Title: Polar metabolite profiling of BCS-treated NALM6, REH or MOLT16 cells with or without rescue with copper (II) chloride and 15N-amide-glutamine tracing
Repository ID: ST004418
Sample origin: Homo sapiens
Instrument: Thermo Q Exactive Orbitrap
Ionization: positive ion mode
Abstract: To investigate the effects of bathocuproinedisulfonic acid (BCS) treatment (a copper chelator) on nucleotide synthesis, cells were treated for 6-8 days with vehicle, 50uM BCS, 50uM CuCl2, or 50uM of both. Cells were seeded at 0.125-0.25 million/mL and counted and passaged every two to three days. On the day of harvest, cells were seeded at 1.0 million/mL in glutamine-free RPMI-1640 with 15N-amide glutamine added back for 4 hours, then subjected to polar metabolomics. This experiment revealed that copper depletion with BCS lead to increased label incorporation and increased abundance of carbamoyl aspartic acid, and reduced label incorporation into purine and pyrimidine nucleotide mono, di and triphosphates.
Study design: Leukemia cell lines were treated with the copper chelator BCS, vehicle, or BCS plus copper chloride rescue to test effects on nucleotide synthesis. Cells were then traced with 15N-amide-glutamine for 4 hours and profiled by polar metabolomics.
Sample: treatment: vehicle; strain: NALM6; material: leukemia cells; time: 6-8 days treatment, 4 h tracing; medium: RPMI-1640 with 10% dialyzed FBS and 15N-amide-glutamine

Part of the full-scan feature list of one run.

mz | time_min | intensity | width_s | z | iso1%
222.039 | 13.95 | 1.0e5 | 15 | - | -
703.079 | 13.95 | 1.0e5 | 12 | - | -
492.182 | 13.95 | 9.5e4 | 10 | - | -
156.029 | 13.95 | 8.4e4 | 12 | - | -
190.108 | 13.95 | 8.2e4 | 119 | - | -
442.021 | 13.95 | 8.2e4 | 17 | - | -
689.081 | 13.95 | 7.8e4 | 12 | - | -
268.044 | 13.95 | 7.6e4 | 12 | - | -
118.065 | 13.95 | 7.4e4 | 107 | - | -
87.007 | 13.95 | 7.3e4 | 7 | - | -
501.156 | 13.95 | 7.3e4 | 12 | - | -
643.143 | 13.95 | 7.0e4 | 12 | - | -
667.103 | 13.95 | 6.6e4 | 7 | - | -
258.060 | 13.98 | 5.6e5 | 15 | 1 | 12
687.105 | 13.98 | 5.5e5 | 12 | 1 | 29
468.181 | 13.98 | 3.4e5 | 12 | 1 | 17
380.128 | 13.98 | 3.2e5 | 14 | 1 | 17
710.073 | 13.98 | 2.7e5 | 94 | - | -
710.216 | 13.98 | 2.5e5 | 23 | - | -
425.139 | 13.98 | 1.6e5 | 12 | - | -
993.703 | 13.98 | 1.4e5 | 33 | - | -
986.192 | 13.98 | 1.1e5 | 7 | - | -
309.226 | 13.98 | 1.0e5 | 324 | - | -
138.019 | 13.98 | 1.0e5 | 10 | - | -
988.704 | 13.98 | 9.9e4 | 10 | - | -
426.049 | 13.98 | 8.7e4 | 15 | - | -
409.144 | 13.98 | 8.5e4 | 14 | - | -
994.104 | 13.98 | 8.1e4 | 20 | - | -
111.008 | 13.98 | 7.2e4 | 12 | - | -
401.048 | 13.98 | 6.2e4 | 20 | - | -
476.196 | 14.00 | 4.5e5 | 12 | 1 | 17
388.021 | 14.00 | 2.7e5 | 23 | 1 | 17
710.359 | 14.00 | 1.9e5 | 24 | - | -
367.042 | 14.00 | 1.7e5 | 18 | 1 | 19
464.003 | 14.00 | 1.6e5 | 15 | - | -
194.085 | 14.00 | 9.5e4 | 24 | - | -
715.056 | 14.00 | 8.4e4 | 14 | - | -
714.639 | 14.00 | 8.2e4 | 26 | 2 | 89
743.103 | 14.00 | 7.9e4 | 9 | - | -
714.806 | 14.00 | 7.6e4 | 15 | 3 | 95
448.031 | 14.00 | 6.5e4 | 14 | - | -
322.050 | 14.00 | 6.2e4 | 15 | - | -
214.180 | 14.00 | 6.1e4 | 175 | - | -
322.059 | 14.03 | 2.0e5 | 14 | - | -
129.102 | 14.03 | 1.6e5 | 26 | - | -
993.503 | 14.03 | 1.3e5 | 69 | - | -
621.815 | 14.03 | 1.1e5 | 18 | - | -
407.053 | 14.03 | 7.7e4 | 18 | - | -
229.199 | 14.03 | 7.6e4 | 319 | - | -
403.995 | 14.03 | 6.6e4 | 20 | - | -
154.124 | 14.05 | 2.4e5 | 21 | - | -
621.440 | 14.05 | 1.6e5 | 43 | 2 | 56
136.100 | 14.05 | 1.3e5 | 18 | - | -
84.081 | 14.05 | 1.0e5 | 20 | - | -
993.903 | 14.05 | 1.0e5 | 78 | - | -
154.130 | 14.05 | 7.1e4 | 18 | - | -
90.095 | 14.08 | 1.2e5 | 18 | - | -
142.123 | 14.08 | 7.9e4 | 375 | - | -
137.117 | 14.10 | 1.3e5 | 21 | - | -
403.046 | 14.13 | 1.0e5 | 18 | - | -
177.109 | 14.15 | 1.3e5 | 17 | - | -
169.095 | 14.15 | 5.8e4 | 24 | - | -
199.091 | 14.18 | 1.2e5 | 20 | - | -
191.077 | 14.18 | 7.0e4 | 26 | - | -
448.049 | 14.36 | 7.7e4 | 28 | - | -
70.065 | 14.38 | 1.8e5 | 8 | - | -
710.502 | 14.38 | 1.1e5 | 44 | - | -
709.644 | 14.38 | 1.0e5 | 12 | - | -
443.094 | 14.41 | 1.3e5 | 34 | - | -
119.086 | 14.44 | 3.8e5 | 132 | - | -
371.020 | 14.44 | 1.3e5 | 21 | - | -
180.175 | 14.46 | 6.1e4 | 158 | - | -
212.165 | 14.49 | 1.6e5 | 375 | - | -
184.181 | 14.49 | 7.0e4 | 282 | - | -
617.818 | 14.49 | 7.0e4 | 11 | - | -
331.001 | 14.49 | 6.9e4 | 26 | - | -
366.065 | 14.51 | 2.3e5 | 18 | - | -
175.131 | 14.51 | 1.3e5 | 21 | - | -
198.186 | 14.51 | 1.0e5 | 344 | - | -
280.161 | 14.51 | 7.8e4 | 374 | - | -
175.127 | 14.54 | 5.5e5 | 26 | - | -
70.065 | 14.54 | 4.4e5 | 24 | - | -
195.123 | 14.54 | 1.9e5 | 419 | - | -
256.263 | 14.54 | 1.6e5 | 98 | - | -
185.119 | 14.54 | 9.0e4 | 17 | - | -
313.142 | 14.54 | 8.8e4 | 374 | - | -
172.141 | 14.54 | 8.7e4 | 390 | - | -
75.075 | 14.54 | 7.8e4 | 12 | - | -
202.180 | 14.54 | 7.3e4 | 371 | - | -
994.303 | 14.54 | 6.7e4 | 20 | - | -
91.054 | 14.54 | 6.3e4 | 87 | - | -
284.294 | 14.54 | 6.1e4 | 98 | - | -
621.189 | 14.56 | 1.3e5 | 32 | - | -
828.086 | 14.56 | 1.2e5 | 26 | - | -
157.109 | 14.56 | 1.0e5 | 32 | - | -
391.051 | 14.56 | 9.3e4 | 23 | - | -
198.105 | 14.56 | 8.5e4 | 24 | - | -
349.038 | 14.56 | 6.8e4 | 29 | - | -
279.158 | 14.59 | 3.1e5 | 391 | - | -
179.091 | 14.59 | 1.4e5 | 23 | - | -
235.056 | 14.59 | 1.1e5 | 18 | - | -
828.753 | 14.59 | 9.3e4 | 14 | - | -
349.229 | 14.59 | 7.1e4 | 12 | - | -
131.129 | 14.59 | 6.3e4 | 24 | - | -
219.083 | 14.61 | 6.1e5 | 21 | 1 | 10
207.109 | 14.61 | 3.2e5 | 21 | - | -
219.109 | 14.61 | 1.3e5 | 21 | - | -
185.135 | 14.61 | 1.2e5 | 15 | - | -
187.132 | 14.61 | 8.2e4 | 23 | - | -
73.063 | 14.61 | 7.2e4 | 18 | - | -
161.096 | 14.61 | 6.7e4 | 322 | - | -
711.073 | 14.61 | 6.0e4 | 15 | - | -
184.130 | 14.64 | 3.6e5 | 24 | - | -
138.105 | 14.64 | 2.0e5 | 23 | - | -
175.108 | 14.64 | 1.8e5 | 20 | - | -
229.090 | 14.64 | 1.5e5 | 20 | - | -
621.314 | 14.64 | 1.3e5 | 32 | - | -
371.210 | 14.64 | 1.1e5 | 15 | - | -
198.149 | 14.64 | 9.6e4 | 374 | - | -
259.074 | 14.64 | 8.5e4 | 21 | - | -
175.180 | 14.64 | 8.4e4 | 15 | - | -
828.586 | 14.64 | 6.7e4 | 97 | - | -
122.084 | 14.64 | 6.6e4 | 23 | - | -
180.075 | 14.64 | 6.0e4 | 21 | - | -
277.199 | 14.64 | 5.9e4 | 371 | - | -
167.104 | 14.66 | 2.0e5 | 24 | - | -
213.075 | 14.66 | 1.1e5 | 20 | - | -
621.690 | 14.66 | 1.1e5 | 26 | - | -
175.103 | 14.66 | 9.5e4 | 29 | - | -
238.114 | 14.66 | 8.1e4 | 20 | - | -
241.064 | 14.66 | 7.7e4 | 15 | - | -
175.144 | 14.66 | 5.8e4 | 24 | - | -
116.071 | 14.69 | 3.2e5 | 32 | - | -
253.096 | 14.69 | 1.9e5 | 27 | - | -
185.136 | 14.69 | 1.3e5 | 17 | - | -
75.075 | 14.69 | 9.6e4 | 12 | - | -
147.092 | 14.69 | 9.0e4 | 247 | - | -
177.119 | 14.69 | 7.5e4 | 24 | - | -
159.096 | 14.69 | 7.5e4 | 27 | - | -
87.079 | 14.69 | 6.4e4 | 24 | - | -
420.317 | 14.71 | 1.5e5 | 395 | - | -
186.134 | 14.71 | 7.9e4 | 24 | - | -
175.112 | 14.74 | 4.7e5 | 21 | - | -
185.119 | 14.74 | 1.6e5 | 27 | - | -
185.121 | 14.74 | 1.1e5 | 21 | - | -
355.153 | 14.74 | 9.7e4 | 87 | - | -
113.107 | 14.79 | 3.0e5 | 381 | - | -
194.118 | 14.81 | 8.5e4 | 369 | - | -
97.991 | 14.81 | 7.8e4 | 342 | - | -
75.076 | 14.81 | 6.6e4 | 12 | - | -
149.060 | 14.81 | 6.3e4 | 372 | - | -
189.196 | 14.84 | 1.0e5 | 392 | - | -
143.154 | 14.84 | 6.4e4 | 395 | - | -
144.138 | 14.86 | 6.2e4 | 278 | - | -
213.160 | 14.89 | 1.6e5 | 399 | - | -
142.948 | 14.91 | 1.2e5 | 273 | - | -
543.047 | 14.91 | 6.7e4 | 17 | - | -
521.064 | 14.94 | 2.1e5 | 20 | 1 | 24
220.925 | 14.97 | 6.9e4 | 267 | - | -
175.128 | 14.99 | 1.4e5 | 6 | - | -
174.998 | 15.17 | 5.8e4 | 180 | - | -
396.914 | 15.20 | 1.1e5 | 250 | 1 | 25
391.959 | 15.66 | 8.5e4 | 244 | - | -
246.000 | 15.69 | 7.8e4 | 187 | - | -
218.186 | 15.69 | 6.8e4 | 119 | - | -
450.929 | 15.87 | 6.5e4 | 22 | - | -
456.937 | 15.89 | 3.6e5 | 20 | 1 | 18
478.919 | 15.89 | 8.3e4 | 17 | - | -
429.999 | 15.95 | 1.7e5 | 20 | 1 | 22
434.955 | 15.95 | 1.5e5 | 22 | - | -
315.173 | 16.05 | 1.3e5 | 323 | - | -
230.027 | 16.05 | 1.0e5 | 192 | - | -
207.098 | 16.20 | 8.3e4 | 37 | - | -
329.004 | 16.31 | 1.6e5 | 393 | - | -
160.133 | 16.36 | 6.2e4 | 247 | - | -
322.909 | 16.41 | 1.3e5 | 261 | - | -
798.994 | 16.49 | 9.5e4 | 31 | 1 | 39
245.193 | 16.54 | 9.0e4 | 372 | - | -
382.875 | 16.62 | 8.9e4 | 222 | - | -
172.133 | 16.75 | 2.1e5 | 372 | - | -
304.898 | 16.80 | 1.1e5 | 264 | - | -
278.902 | 16.80 | 8.8e4 | 231 | - | -
230.175 | 16.85 | 6.9e4 | 386 | - | -
621.564 | 16.90 | 6.2e4 | 11 | - | -
244.190 | 16.93 | 5.8e5 | 372 | - | -
170.118 | 16.93 | 1.0e5 | 375 | - | -
244.932 | 16.95 | 9.7e4 | 266 | - | -
289.247 | 17.03 | 1.1e5 | 118 | - | -
164.067 | 17.06 | 2.6e5 | 325 | - | -
176.103 | 17.24 | 2.9e5 | 34 | - | -
400.886 | 17.26 | 1.2e5 | 237 | - | -
218.936 | 17.26 | 7.0e4 | 237 | - | -
276.195 | 17.37 | 1.5e5 | 374 | - | -
257.967 | 17.42 | 7.0e4 | 168 | - | -
280.982 | 17.52 | 9.8e4 | 231 | - | -
180.045 | 17.52 | 6.9e4 | 357 | - | -
311.944 | 17.60 | 1.2e5 | 185 | - | -
233.967 | 17.70 | 8.7e4 | 155 | - | -
334.960 | 17.70 | 7.0e4 | 228 | - | -
375.936 | 17.83 | 2.3e5 | 212 | - | -
378.899 | 17.86 | 1.4e5 | 172 | 1 | 23
274.993 | 17.86 | 1.4e5 | 197 | - | -
346.980 | 17.86 | 9.4e4 | 171 | - | -
352.920 | 17.86 | 6.9e4 | 95 | - | -
302.243 | 17.86 | 5.9e4 | 70 | - | -
123.040 | 17.88 | 2.9e5 | 328 | - | -
351.936 | 17.91 | 2.7e5 | 188 | - | -
452.880 | 17.94 | 1.9e5 | 169 | - | -
256.983 | 18.01 | 1.2e5 | 186 | - | -
165.087 | 18.04 | 5.9e5 | 37 | 1 | 6
140.959 | 18.07 | 8.0e4 | 231 | - | -
390.876 | 18.07 | 6.3e4 | 155 | - | -
198.001 | 18.17 | 1.3e5 | 171 | - | -
393.946 | 18.17 | 7.2e4 | 137 | - | -
440.942 | 18.19 | 1.2e5 | 40 | - | -
122.006 | 18.25 | 6.1e4 | 216 | - | -
418.892 | 18.30 | 8.2e4 | 118 | - | -
197.017 | 18.35 | 1.8e5 | 194 | - | -
161.050 | 18.35 | 1.5e5 | 169 | - | -
221.017 | 18.35 | 1.0e5 | 241 | - | -
315.969 | 18.35 | 6.6e4 | 99 | - | -
375.902 | 18.38 | 7.2e4 | 99 | - | -
297.959 | 18.43 | 2.0e5 | 177 | - | -
273.959 | 18.43 | 1.2e5 | 135 | - | -
119.040 | 18.43 | 1.1e5 | 130 | - | -
143.040 | 18.48 | 4.1e5 | 234 | - | -
374.902 | 18.51 | 4.5e5 | 137 | - | -
274.943 | 18.51 | 7.5e4 | 107 | - | -
219.983 | 18.51 | 6.7e4 | 107 | - | -
438.840 | 18.53 | 1.3e5 | 84 | 1 | 27
296.925 | 18.58 | 2.5e5 | 56 | - | -
344.890 | 18.58 | 6.8e4 | 161 | - | -
186.944 | 18.61 | 2.1e5 | 37 | 1 | 13
164.930 | 18.61 | 1.5e5 | 88 | - | -
422.865 | 18.61 | 1.2e5 | 54 | - | -
266.914 | 18.61 | 9.0e4 | 37 | - | -
400.855 | 18.61 | 7.6e4 | 25 | - | -
360.863 | 18.61 | 6.4e4 | 40 | - | -
184.920 | 18.61 | 6.1e4 | 39 | - | -
226.936 | 18.63 | 1.4e5 | 15 | - | -
186.912 | 18.63 | 1.3e5 | 14 | - | -
218.949 | 18.63 | 1.3e5 | 23 | - | -
292.907 | 18.63 | 1.2e5 | 11 | - | -
362.896 | 18.63 | 1.2e5 | 20 | - | -
202.934 | 18.63 | 9.9e4 | 23 | - | -
300.896 | 18.63 | 8.5e4 | 15 | - | -
290.883 | 18.66 | 1.4e5 | 11 | - | -
464.843 | 18.66 | 9.3e4 | 9 | - | -
396.846 | 18.66 | 8.3e4 | 14 | - | -
308.884 | 18.66 | 7.4e4 | 11 | - | -
322.878 | 18.66 | 6.8e4 | 8 | - | -
398.871 | 18.66 | 6.2e4 | 17 | - | -
266.896 | 18.66 | 5.8e4 | 8 | - | -
433.330 | 18.76 | 1.4e5 | 379 | - | -
205.086 | 18.76 | 9.3e4 | 374 | - | -
75.055 | 18.76 | 7.5e4 | 186 | - | -
146.980 | 18.79 | 4.0e5 | 90 | - | -
237.163 | 18.79 | 1.3e5 | 243 | - | -
120.089 | 18.79 | 8.5e4 | 14 | - | -
84.963 | 18.81 | 2.0e5 | 6 | - | -
234.076 | 18.81 | 1.9e5 | 20 | - | -
199.144 | 18.81 | 1.7e5 | 378 | - | -
261.130 | 18.81 | 1.3e5 | 7 | - | -
117.102 | 18.81 | 1.3e5 | 380 | - | -
162.953 | 18.81 | 1.1e5 | 7 | - | -
163.112 | 18.83 | 2.0e5 | 381 | - | -
200.184 | 18.83 | 1.4e5 | 382 | - | -
392.286 | 18.86 | 6.1e5 | 444 | - | -
129.139 | 18.86 | 4.0e5 | 86 | - | -
133.080 | 18.86 | 3.2e5 | 385 | - | -
170.097 | 18.86 | 2.0e5 | 384 | - | -
226.904 | 18.86 | 1.7e5 | 9 | - | -
128.915 | 18.88 | 3.5e5 | 4 | - | -
141.139 | 18.88 | 2.0e5 | 15 | - | -
290.239 | 18.88 | 1.1e5 | 382 | - | -
128.941 | 18.91 | 3.9e5 | 7 | - | -
168.953 | 18.91 | 3.1e5 | 10 | - | -
266.171 | 18.91 | 3.1e5 | 19 | - | -
128.943 | 18.93 | 6.0e5 | 33 | - | -
128.965 | 18.93 | 5.4e5 | 26 | - | -
292.875 | 18.93 | 3.8e5 | 12 | - | -
234.899 | 18.93 | 3.3e5 | 32 | - | -
70.315 | 18.93 | 2.0e5 | 29 | - | -
79.646 | 18.93 | 1.7e5 | 17 | - | -
115.123 | 18.93 | 1.6e5 | 75 | - | -
572.849 | 18.96 | 5.1e5 | 19 | - | -
700.764 | 18.96 | 3.3e5 | 14 | - | -
174.128 | 18.96 | 2.9e5 | 397 | - | -
82.089 | 18.96 | 2.0e5 | 13 | - | -
98.309 | 18.96 | 1.5e5 | 7 | - | -
82.026 | 18.98 | 4.2e5 | 26 | - | -
105.042 | 18.98 | 2.5e5 | 29 | - | -
100.752 | 18.98 | 1.9e5 | 12 | - | -
422.883 | 18.98 | 1.8e5 | 12 | - | -
467.342 | 18.98 | 1.8e5 | 10 | - | -
862.805 | 19.00 | 6.7e5 | 27 | - | -
594.802 | 19.00 | 6.1e5 | 25 | - | -
572.803 | 19.00 | 5.5e5 | 19 | - | -
770.307 | 19.00 | 5.4e5 | 27 | - | -
705.833 | 19.00 | 5.0e5 | 25 | - | -
104.008 | 19.00 | 4.0e5 | 30 | - | -
168.938 | 19.00 | 3.6e5 | 17 | - | -
718.829 | 19.00 | 3.3e5 | 30 | - | -
678.809 | 19.00 | 3.2e5 | 26 | - | -
747.827 | 19.00 | 3.2e5 | 25 | - | -
550.871 | 19.00 | 3.1e5 | 26 | - | -
464.855 | 19.00 | 2.9e5 | 9 | - | -
77.643 | 19.00 | 2.9e5 | 10 | - | -
193.131 | 19.00 | 2.9e5 | 32 | - | -
88.978 | 19.00 | 2.2e5 | 9 | - | -
866.718 | 19.00 | 2.2e5 | 6 | - | -
85.219 | 19.00 | 1.9e5 | 29 | - | -
84.081 | 19.00 | 1.3e5 | 13 | - | -
80.085 | 19.00 | 1.2e5 | 14 | - | -
274.922 | 19.03 | 6.5e5 | 30 | - | -
870.696 | 19.03 | 6.2e5 | 23 | - | -
781.298 | 19.03 | 5.3e5 | 23 | - | -
593.806 | 19.03 | 4.5e5 | 23 | - | -
991.756 | 19.03 | 4.1e5 | 26 | - | -
296.925 | 19.03 | 2.5e5 | 7 | - | -
644.837 | 19.03 | 2.5e5 | 27 | - | -
761.288 | 19.03 | 2.4e5 | 16 | - | -
317.914 | 19.03 | 2.3e5 | 23 | - | -
91.420 | 19.03 | 2.0e5 | 10 | - | -
75.200 | 19.03 | 1.9e5 | 26 | - | -
466.854 | 19.05 | 6.8e5 | 27 | - | -
812.299 | 19.05 | 6.5e5 | 22 | - | -
728.318 | 19.05 | 6.1e5 | 20 | - | -
393.862 | 19.05 | 5.0e5 | 17 | - | -
655.328 | 19.05 | 4.9e5 | 14 | - | -
633.345 | 19.05 | 4.1e5 | 16 | - | -
801.309 | 19.05 | 3.9e5 | 13 | - | -
169.980 | 19.05 | 3.7e5 | 36 | - | -
75.200 | 19.05 | 3.4e5 | 20 | - | -
70.315 | 19.05 | 3.3e5 | 23 | - | -
759.314 | 19.05 | 3.3e5 | 13 | - | -
532.833 | 19.05 | 3.0e5 | 29 | - | -
686.826 | 19.05 | 3.0e5 | 27 | - | -
960.252 | 19.05 | 2.6e5 | 22 | 2 | 155
918.266 | 19.05 | 2.5e5 | 29 | 2 | 98
89.107 | 19.05 | 2.5e5 | 50 | - | -
72.081 | 19.05 | 1.5e5 | 28 | - | -
946.787 | 19.08 | 6.6e5 | 27 | - | -
398.883 | 19.08 | 6.4e5 | 23 | - | -
320.903 | 19.08 | 6.3e5 | 20 | - | -
865.280 | 19.08 | 6.2e5 | 22 | - | -
835.753 | 19.08 | 6.2e5 | 10 | - | -
426.867 | 19.08 | 5.7e5 | 25 | - | -
582.338 | 19.08 | 5.1e5 | 17 | - | -
666.320 | 19.08 | 4.4e5 | 17 | 2 | 56
876.270 | 19.08 | 4.3e5 | 13 | - | -
613.335 | 19.08 | 3.5e5 | 23 | 2 | 90
79.647 | 19.08 | 3.4e5 | 17 | - | -
602.348 | 19.08 | 3.4e5 | 13 | - | -
972.716 | 19.08 | 3.3e5 | 23 | - | -
266.172 | 19.08 | 3.1e5 | 20 | - | -
73.196 | 19.08 | 3.1e5 | 20 | - | -
209.973 | 19.08 | 2.3e5 | 35 | - | -
248.930 | 19.08 | 2.3e5 | 25 | - | -
792.289 | 19.08 | 2.3e5 | 16 | 2 | 115
73.195 | 19.08 | 2.0e5 | 26 | - | -
80.085 | 19.08 | 2.0e5 | 17 | - | -
302.904 | 19.08 | 1.8e5 | 16 | - | -
70.753 | 19.08 | 1.2e5 | 20 | - | -
813.771 | 19.10 | 6.6e5 | 17 | - | -
477.845 | 19.10 | 6.1e5 | 22 | - | -
824.763 | 19.10 | 5.9e5 | 17 | - | -
740.781 | 19.10 | 5.5e5 | 14 | - | -
969.773 | 19.10 | 4.7e5 | 19 | - | -
793.760 | 19.10 | 4.5e5 | 26 | - | -
709.779 | 19.10 | 4.4e5 | 17 | - | -
72.758 | 19.10 | 4.1e5 | 22 | - | -
908.742 | 19.10 | 3.7e5 | 22 | - | -
751.767 | 19.10 | 3.7e5 | 22 | - | -
976.661 | 19.10 | 3.7e5 | 23 | - | -
316.919 | 19.10 | 3.3e5 | 27 | - | -
70.754 | 19.10 | 3.2e5 | 23 | - | -
994.699 | 19.10 | 3.2e5 | 19 | - | -
624.327 | 19.10 | 3.1e5 | 20 | - | -
77.643 | 19.10 | 3.1e5 | 16 | - | -
82.089 | 19.10 | 2.5e5 | 12 | - | -
356.912 | 19.10 | 2.4e5 | 9 | - | -
845.268 | 19.10 | 2.2e5 | 10 | 2 | 112
86.974 | 19.10 | 1.6e5 | 20 | - | -
77.204 | 19.10 | 1.6e5 | 14 | - | -
897.753 | 19.12 | 7.0e5 | 13 | - | -
771.777 | 19.12 | 5.7e5 | 23 | - | -
848.713 | 19.12 | 5.7e5 | 22 | - | -
678.763 | 19.12 | 5.4e5 | 16 | - | -
970.741 | 19.12 | 5.2e5 | 22 | - | -
677.306 | 19.12 | 5.1e5 | 14 | - | -
413.265 | 19.12 | 5.0e5 | 29 | - | -
697.316 | 19.12 | 5.0e5 | 16 | - | -
526.831 | 19.12 | 4.9e5 | 20 | - | -
888.735 | 19.12 | 4.9e5 | 25 | - | -
644.337 | 19.12 | 4.3e5 | 26 | - | -
311.218 | 19.12 | 4.3e5 | 16 | - | -
717.327 | 19.12 | 3.9e5 | 23 | - | -
100.112 | 19.12 | 3.9e5 | 447 | - | -
949.261 | 19.12 | 3.8e5 | 22 | - | -
